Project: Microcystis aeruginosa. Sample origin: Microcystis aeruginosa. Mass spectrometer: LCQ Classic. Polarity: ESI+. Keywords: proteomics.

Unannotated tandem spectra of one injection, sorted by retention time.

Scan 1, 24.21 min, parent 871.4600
STRONG [>15%]	533.180,592.128,593.144,594.054
WEAK [<15%]	370.240,534.253,689.422,811.683,822.075

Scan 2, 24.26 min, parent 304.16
STRONG [>15%]	91.123,212.058
WEAK [<15%]	213.067,223.756,291.261

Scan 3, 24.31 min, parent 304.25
STRONG [>15%]	212.135
WEAK [<15%]	91.063,213.031,294.741

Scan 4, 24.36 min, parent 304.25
STRONG [>15%]	91.049,212.182
WEAK [<15%]	211.143,291.999
